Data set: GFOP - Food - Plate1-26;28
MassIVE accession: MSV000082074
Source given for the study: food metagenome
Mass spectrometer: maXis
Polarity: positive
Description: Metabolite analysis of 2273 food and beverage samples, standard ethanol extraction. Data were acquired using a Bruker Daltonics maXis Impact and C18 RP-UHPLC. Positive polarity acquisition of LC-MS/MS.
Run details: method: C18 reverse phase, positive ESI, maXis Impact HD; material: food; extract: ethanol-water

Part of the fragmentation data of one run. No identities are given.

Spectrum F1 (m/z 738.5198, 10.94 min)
BEGIN PEAKS
311.2965 : 256
312.2992 : 37
736.1510 : 35
736.4953 : 75
737.0070 : 44
738.5164 : 999
END PEAKS

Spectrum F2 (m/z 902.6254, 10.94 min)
BEGIN PEAKS
283.2597 : 35
311.2904 : 45
326.0563 : 53
599.5119 : 47
601.5206 : 61
602.5225 : 72
898.7065 : 538
899.7078 : 341
900.6008 : 50
900.7108 : 131
902.6233 : 999
END PEAKS

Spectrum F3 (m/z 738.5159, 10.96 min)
BEGIN PEAKS
311.2939 : 193
312.2935 : 42
736.1589 : 32
736.5056 : 71
736.5750 : 40
736.8191 : 46
736.9988 : 35
738.5172 : 999
END PEAKS

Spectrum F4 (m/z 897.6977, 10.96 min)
BEGIN PEAKS
283.2608 : 33
284.2669 : 12
311.2950 : 33
312.2980 : 17
895.6933 : 23
897.6996 : 999
END PEAKS

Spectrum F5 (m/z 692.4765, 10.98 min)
BEGIN PEAKS
311.2938 : 100
312.2985 : 25
692.4751 : 999
END PEAKS

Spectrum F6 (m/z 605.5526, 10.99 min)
BEGIN PEAKS
95.0862 : 90
97.1028 : 50
109.0994 : 121
121.1026 : 84
135.1167 : 132
265.2587 : 69
267.2646 : 121
603.5024 : 57
605.5511 : 999
END PEAKS

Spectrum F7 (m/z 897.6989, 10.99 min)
BEGIN PEAKS
283.2629 : 28
284.2654 : 11
311.2917 : 22
312.2975 : 22
895.6860 : 14
897.7003 : 999
END PEAKS

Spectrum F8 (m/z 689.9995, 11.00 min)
BEGIN PEAKS
311.2958 : 999
312.2975 : 171
END PEAKS

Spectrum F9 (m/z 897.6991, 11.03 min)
BEGIN PEAKS
283.2612 : 16
284.2628 : 16
311.2956 : 25
312.2980 : 16
897.7004 : 999
END PEAKS

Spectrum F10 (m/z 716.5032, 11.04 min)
BEGIN PEAKS
311.2914 : 159
645.5375 : 191
646.5442 : 97
714.4913 : 106
714.9926 : 95
716.5050 : 999
END PEAKS

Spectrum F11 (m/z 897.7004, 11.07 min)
BEGIN PEAKS
283.2633 : 28
284.2638 : 7
311.2941 : 23
312.2985 : 14
894.7590 : 6
897.7008 : 999
END PEAKS

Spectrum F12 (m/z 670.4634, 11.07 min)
BEGIN PEAKS
311.2940 : 83
312.2978 : 19
384.3258 : 15
386.3417 : 30
670.4649 : 999
END PEAKS
